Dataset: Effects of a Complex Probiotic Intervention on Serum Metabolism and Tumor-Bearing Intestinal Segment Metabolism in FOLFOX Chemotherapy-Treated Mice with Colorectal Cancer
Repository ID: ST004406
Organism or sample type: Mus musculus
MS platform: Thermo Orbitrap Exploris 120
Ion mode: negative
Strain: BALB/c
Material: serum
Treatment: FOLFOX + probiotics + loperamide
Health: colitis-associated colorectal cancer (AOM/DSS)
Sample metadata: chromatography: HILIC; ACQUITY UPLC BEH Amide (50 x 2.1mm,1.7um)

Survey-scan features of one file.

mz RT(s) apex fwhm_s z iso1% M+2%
269.057 136 4.1e4 3 - - -
331.032 136 4.1e4 5 - - -
198.907 136 3.9e4 5 - - -
305.073 136 3.8e4 3 - - -
187.071 136 3.6e4 4 - - -
219.018 136 3.2e4 8 - - -
328.039 137 1.0e6 4 1 10 -
217.052 137 5.0e5 7 - - -
269.066 137 2.2e5 2 - - -
183.040 137 1.4e5 4 - - -
218.121 137 9.1e4 3 - - -
325.064 137 5.5e4 4 - - -
394.102 137 3.9e4 4 - - -
144.045 137 3.4e4 9 - - -
115.076 137 3.3e4 4 - - -
255.046 138 5.5e4 29 - - -
249.185 138 5.1e4 4 - - -
599.318 138 5.0e4 5 - - -
209.948 138 4.8e5 13 - - -
393.263 138 8.0e4 4 - - -
211.946 138 7.8e4 14 - - -
190.858 138 5.4e4 12 - - -
170.833 138 4.2e4 10 - - -
167.836 138 2.9e4 8 - - -
83.025 138 2.8e4 18 - - -
579.348 138 2.8e4 7 - - -
357.213 139 3.2e5 4 - - -
556.359 139 1.6e5 3 - - -
346.140 139 6.3e4 3 - - -
271.191 139 5.2e4 9 - - -
263.165 139 5.1e4 4 - - -
218.055 139 3.3e4 7 - - -
119.034 140 2.7e5 14 1 7 -
211.108 140 2.3e5 21 - - -
307.154 140 6.2e4 4 - - -
220.064 140 3.6e4 3 - - -
245.092 141 1.6e5 18 - - -
216.980 141 1.6e5 4 - - -
843.656 141 1.4e5 3 1 46 -
274.104 141 5.7e4 15 - - -
194.045 141 5.5e4 5 - - -
175.035 141 2.9e4 10 - - -
230.996 141 1.6e6 4 1 9 5
277.073 141 6.4e5 10 1 12 -
276.076 141 1.5e5 10 - - -
410.199 141 1.2e5 4 - - -
252.978 141 8.1e4 3 - - -
268.952 141 6.3e4 3 - - -
353.929 141 5.7e4 3 - - -
337.955 141 4.0e4 3 - - -
172.957 141 3.6e4 27 - - -
269.175 142 1.4e5 6 1 19 -
815.626 142 1.2e5 2 1 48 -
283.029 142 8.8e4 11 - - -
227.103 142 6.0e4 4 - - -
267.159 142 4.8e4 6 - - -
307.083 142 3.6e4 11 - - -
223.169 142 3.3e4 11 - - -
686.329 143 1.0e5 3 - - -
412.215 143 7.2e4 4 1 27 -
261.123 143 5.1e4 3 - - -
141.016 144 1.6e6 10 - - -
257.175 144 1.7e5 6 - - -
662.329 144 6.1e4 3 - - -
269.087 144 4.5e4 11 - - -
642.360 144 4.2e4 3 - - -
220.082 144 6.6e4 5 - - -
283.077 145 2.1e6 5 1 10 2
215.032 145 1.1e6 9 1 6 30
256.058 145 6.9e5 4 1 9 35
188.082 145 5.4e5 4 1 11 -
179.055 145 2.9e5 10 1 7 -
251.078 145 6.1e4 4 - - -
136.862 145 5.9e4 22 - - -
186.076 145 4.2e4 6 - - -
638.328 145 4.1e4 4 - - -
192.958 145 2.8e4 15 - - -
242.051 146 9.0e5 9 1 7 -
103.035 146 6.6e5 3 - - -
386.199 146 3.8e5 3 1 21 -
982.526 146 1.7e5 3 1 56 -
614.329 146 4.2e4 4 - - -
285.093 146 3.4e5 4 - - -
367.104 146 1.6e5 8 1 17 -
690.288 146 1.5e5 2 - - -
258.074 146 1.2e5 4 - - -
222.097 146 9.1e4 4 - - -
175.097 146 5.4e4 4 - - -
273.090 146 5.3e4 3 - - -
366.108 146 4.8e4 7 - - -
525.033 146 4.7e4 3 - - -
144.102 146 3.9e4 3 - - -
384.184 147 8.0e5 3 1 18 -
643.287 147 4.6e5 3 - - -
134.865 147 1.6e5 22 - - -
236.078 147 6.7e4 4 - - -
261.087 147 5.3e4 3 - - -
240.046 147 4.6e4 15 - - -
299.073 147 3.9e4 4 - - -
147.066 147 3.6e4 9 - - -
101.060 147 3.4e4 10 - - -
346.024 147 3.3e4 9 - - -
539.047 147 2.9e4 3 - - -
130.050 148 6.6e5 4 - - -
599.318 148 6.2e5 2 - - -
701.290 148 2.0e5 2 - - -
253.092 148 1.6e5 4 - - -
202.108 148 1.3e5 4 - - -
336.071 148 1.0e5 2 - - -
193.071 148 8.9e4 4 - - -
229.007 148 5.7e4 9 - - -
228.062 148 4.5e4 9 - - -
537.232 149 2.9e5 3 1 28 -
166.036 149 1.1e5 4 - - -
229.032 149 3.6e4 2 - - -
251.014 149 3.4e4 3 - - -
447.092 149 3.7e5 4 1 22 -
261.006 149 1.9e5 6 - - -
515.240 149 3.6e4 4 - - -
595.287 150 1.0e6 2 1 30 -
647.318 151 2.4e5 4 - - -
463.087 151 1.6e5 3 - - -
544.266 151 8.3e4 4 1 32 -
382.168 151 5.2e4 5 - - -
568.266 151 3.9e4 6 - - -
237.097 151 3.3e4 4 - - -
103.035 152 1.7e6 5 - - -
360.184 152 3.6e5 3 - - -
389.289 152 1.4e5 68 - - -
207.138 152 6.0e4 3 - - -
171.040 152 5.9e4 11 - - -
359.150 152 4.6e4 3 - - -
401.180 152 3.7e4 6 - - -
114.936 152 3.4e4 24 - - -
148.040 152 3.1e4 25 - - -
242.014 152 3.1e4 14 - - -
224.004 152 3.0e4 19 - - -
283.966 152 2.8e4 3 - - -
701.289 152 9.9e5 3 1 28 -
109.040 152 7.7e5 16 1 5 -
204.029 152 5.7e5 6 1 11 -
704.264 152 5.4e5 3 1 36 -
314.064 152 4.8e5 16 1 14 28
395.099 152 4.8e5 3 1 17 -
717.263 152 4.8e5 3 - - -
106.041 152 3.8e5 24 1 5 -
73.029 152 3.3e5 3 - - -
720.238 152 3.1e5 3 - - -
477.102 152 3.1e5 3 - - -
212.023 152 2.8e5 3 - - -
160.040 152 2.7e5 6 - - -
102.038 152 2.5e5 11 - - -
825.291 152 2.5e5 3 - - -
326.091 152 2.3e5 6 1 25 -
132.867 152 2.2e5 28 - - -
677.246 152 2.0e5 3 - - -
139.026 152 2.0e5 3 - - -
165.005 152 1.9e5 3 - - -
159.056 152 1.8e5 6 - - -
125.900 152 1.6e5 19 - - -
777.276 152 1.6e5 3 - - -
140.010 152 1.6e5 3 - - -
194.905 152 1.6e5 3 - - -
394.102 152 1.5e5 3 - - -
205.028 152 1.5e5 3 - - -
259.012 152 1.5e5 3 - - -
240.098 152 1.4e5 8 - - -
245.092 152 1.4e5 3 - - -
96.020 152 1.4e5 3 - - -
112.051 152 1.4e5 58 - - -
206.045 152 1.4e5 6 - - -
95.025 152 1.3e5 10 - - -
145.014 152 1.3e5 11 - - -
327.217 152 1.3e5 3 - - -
381.083 152 1.3e5 2 - - -
283.067 152 1.1e5 3 - - -
184.012 152 1.1e5 3 - - -
91.028 152 9.3e4 5 - - -
253.144 152 8.2e4 4 - - -
303.093 152 7.8e4 3 - - -
229.064 152 7.5e4 3 - - -
274.104 152 7.3e4 5 - - -
693.218 152 7.2e4 2 - - -
116.928 152 6.8e4 8 - - -
266.041 152 6.8e4 5 - - -
200.042 152 6.0e4 6 - - -
158.938 152 5.6e4 4 - - -
300.951 152 5.4e4 3 - - -
255.214 152 5.3e4 11 - - -
167.020 152 5.3e4 5 - - -
146.024 152 5.0e4 35 - - -
127.897 152 5.0e4 36 - - -
462.110 152 5.0e4 3 - - -
356.170 152 4.9e4 6 - - -
97.004 152 4.9e4 3 - - -
389.020 152 4.9e4 3 - - -
157.123 152 4.8e4 35 - - -
267.025 152 4.7e4 7 - - -
299.185 152 4.4e4 3 - - -
277.103 152 4.4e4 5 - - -
137.010 152 4.3e4 4 - - -
143.107 152 3.9e4 23 - - -
143.071 152 3.8e4 5 - - -
130.014 152 3.7e4 28 - - -
81.045 152 3.7e4 4 - - -
236.970 152 3.5e4 13 - - -
102.031 152 3.4e4 8 - - -
260.087 152 3.4e4 6 - - -
313.114 152 3.3e4 5 - - -
157.994 152 3.1e4 18 - - -
135.045 152 3.0e4 15 - - -
362.049 152 2.9e4 11 - - -
82.029 152 2.9e4 11 - - -
597.302 153 2.0e6 3 1 28 -
617.271 153 3.2e5 3 - - -
75.008 153 2.2e5 9 - - -
267.992 153 1.5e5 5 - - -
205.123 153 8.5e4 3 - - -
249.112 153 7.6e4 3 - - -
437.289 153 4.5e4 6 - - -
157.036 153 4.0e4 6 - - -
157.086 153 3.7e4 13 - - -
158.020 153 3.5e4 3 - - -
82.954 153 3.0e4 6 - - -
219.007 153 2.9e4 12 - - -
135.971 153 2.9e4 19 - - -
173.026 154 2.3e5 4 - - -
215.082 154 1.5e5 3 - - -
282.083 154 7.3e4 3 - - -
172.029 154 6.0e4 4 - - -
254.014 154 2.3e5 27 - - -
243.159 154 1.4e5 4 - - -
300.038 154 3.4e4 4 - - -
325.088 155 1.8e6 11 - - -
571.287 155 1.1e6 3 1 31 -
203.045 155 3.2e5 6 - - -
322.060 155 2.3e5 4 - - -
279.046 155 6.0e4 11 - - -
404.062 155 5.6e4 3 - - -
425.123 155 5.2e4 6 - - -
87.045 155 4.3e4 10 - - -
204.063 155 4.2e4 4 - - -
402.088 155 4.0e4 5 - - -
339.067 155 3.8e4 9 - - -
249.048 156 5.3e5 3 1 9 -
246.074 156 3.3e5 5 - - -
146.045 156 1.3e5 3 - - -
569.271 156 1.1e5 3 - - -
262.048 156 1.1e5 4 - - -
351.131 156 1.1e5 3 - - -
204.012 156 8.3e4 3 - - -
309.056 156 6.9e4 14 - - -
265.022 156 4.8e4 4 - - -
330.166 156 6.3e5 3 1 14 -
228.083 156 5.1e5 3 - - -
340.123 156 4.1e5 3 - - -
147.044 156 2.4e5 5 - - -
356.153 156 2.3e5 3 - - -
432.249 156 2.2e5 3 - - -
116.035 156 2.0e5 3 - - -
260.077 156 1.8e5 9 - - -
216.087 156 1.3e5 3 - - -
443.165 156 7.5e4 3 - - -
157.025 156 6.1e4 7 - - -
352.212 156 3.1e4 20 - - -
385.160 157 1.8e6 3 1 18 -
307.083 157 8.4e5 4 1 12 -
101.024 157 7.2e5 3 - - -
366.202 157 5.6e5 3 - - -
293.207 157 5.5e5 3 - - -
278.087 157 4.0e5 13 1 11 -
214.108 157 3.1e5 7 - - -
369.176 157 2.8e5 3 - - -
299.097 157 2.8e5 4 - - -
252.061 157 2.6e5 7 - - -
327.191 157 2.5e5 3 - - -
427.171 157 2.4e5 3 - - -
285.084 157 2.4e5 3 - - -
200.092 157 2.3e5 6 - - -
398.265 157 2.1e5 3 - - -
244.082 157 2.0e5 6 - - -
306.087 157 1.9e5 5 - - -
159.040 157 1.9e5 7 - - -
262.092 157 1.7e5 4 - - -
197.092 157 1.5e5 10 - - -
288.060 157 1.4e5 3 - - -
283.163 157 1.3e5 2 - - -
408.130 157 1.3e5 3 - - -
374.144 157 1.2e5 5 - - -
175.097 157 1.1e5 3 - - -
220.082 157 9.3e4 3 - - -
342.118 157 9.3e4 4 - - -
131.084 157 9.0e4 3 - - -
174.076 157 8.9e4 3 - - -
382.134 157 8.9e4 3 - - -
241.037 157 8.6e4 4 - - -
301.058 157 8.3e4 3 - - -
359.148 157 8.2e4 3 - - -
85.029 157 7.9e4 5 - - -
113.035 157 7.8e4 6 - - -
324.092 157 7.8e4 5 - - -
335.078 157 7.4e4 5 - - -
304.033 157 6.9e4 3 - - -
225.108 157 6.7e4 3 - - -
225.064 157 6.6e4 4 - - -
208.118 157 6.4e4 4 - - -
215.064 157 5.9e4 6 - - -
361.071 157 5.8e4 4 - - -
232.064 157 5.7e4 11 - - -
252.098 157 4.6e4 4 - - -
252.144 157 4.3e4 3 - - -
336.095 157 3.7e4 5 - - -
305.067 157 3.7e4 5 - - -
260.058 157 3.5e4 5 - - -
313.077 157 3.5e4 6 - - -
88.004 157 3.3e4 12 - - -
227.139 157 3.3e4 4 - - -
100.004 157 3.3e4 5 - - -
103.003 157 3.1e4 7 - - -
247.062 157 3.0e4 7 - - -
380.099 157 3.0e4 4 - - -
179.055 158 2.1e6 5 1 7 -
366.107 158 1.6e6 5 - - -
310.149 158 4.8e5 4 1 20 -
212.089 158 3.7e5 4 1 8 -
288.075 158 3.6e5 5 1 12 -
113.024 158 3.1e5 5 - - -
383.145 158 2.9e5 3 1 19 -
158.082 158 2.6e5 3 - - -
333.058 158 2.4e5 3 - - -
87.008 158 2.1e5 6 - - -
365.088 158 2.1e5 5 - - -
269.087 158 2.0e5 4 - - -
319.090 158 2.0e5 3 - - -
296.226 158 1.4e5 3 - - -
234.998 158 1.2e5 3 - - -
228.063 158 1.2e5 5 - - -
99.008 158 1.2e5 4 - - -
313.168 158 1.1e5 3 - - -
337.093 158 1.0e5 5 - - -
272.098 158 1.0e5 12 - - -
215.108 158 9.9e4 5 - - -
177.040 158 9.8e4 5 - - -
291.094 158 8.4e4 5 - - -
316.116 158 8.3e4 3 - - -
276.077 158 8.1e4 6 - - -
237.972 158 6.9e4 4 - - -
379.066 158 6.5e4 3 - - -
249.025 158 6.1e4 7 - - -
364.091 158 5.6e4 5 - - -
217.118 158 5.3e4 4 - - -
140.035 158 5.2e4 5 - - -
383.063 158 5.1e4 3 - - -
156.066 158 4.7e4 7 - - -
186.076 158 4.2e4 5 - - -
306.048 158 4.1e4 3 - - -
145.098 158 4.1e4 10 - - -
189.066 158 1.5e6 5 1 11 -
277.072 158 3.7e5 5 1 14 -
87.020 158 3.2e5 5 - - -
188.082 158 2.5e5 5 1 14 -
439.192 158 2.5e5 3 - - -
165.033 158 1.8e5 3 - - -
71.014 158 1.6e5 5 - - -
267.082 158 1.5e5 5 - - -
359.118 158 1.4e5 4 - - -
410.146 158 1.3e5 3 - - -
286.964 158 1.1e5 4 - - -
209.066 158 1.1e5 7 - - -
288.962 158 8.9e4 3 - - -
263.057 158 7.3e4 4 - - -
253.056 158 6.5e4 4 - - -
89.028 158 6.3e4 7 - - -
154.062 158 6.2e4 5 - - -
267.123 158 5.9e4 3 - - -
217.061 158 5.6e4 7 - - -
325.160 158 5.1e4 4 - - -
338.144 158 4.9e4 3 - - -
205.052 158 4.7e4 5 - - -
255.071 158 4.6e4 3 - - -
349.124 158 4.4e4 4 - - -
409.149 158 3.9e4 3 - - -
183.077 158 3.6e4 8 - - -
285.093 158 3.2e4 3 - - -
191.055 158 3.0e4 3 - - -
398.165 159 2.1e6 3 1 16 -
437.212 159 1.3e6 3 - - -
176.092 159 1.2e6 3 - - -
109.040 159 4.1e5 7 - - -
283.029 159 3.8e5 5 - - -
428.176 159 3.2e5 3 - - -
88.040 159 2.5e5 3 - - -
300.105 159 1.7e5 3 - - -
384.197 159 1.7e5 3 - - -
235.083 159 1.6e5 6 - - -
254.079 159 1.5e5 3 - - -
102.056 159 1.4e5 4 - - -
481.202 159 1.4e5 3 - - -
150.022 159 1.4e5 3 - - -
154.036 159 1.4e5 19 - - -
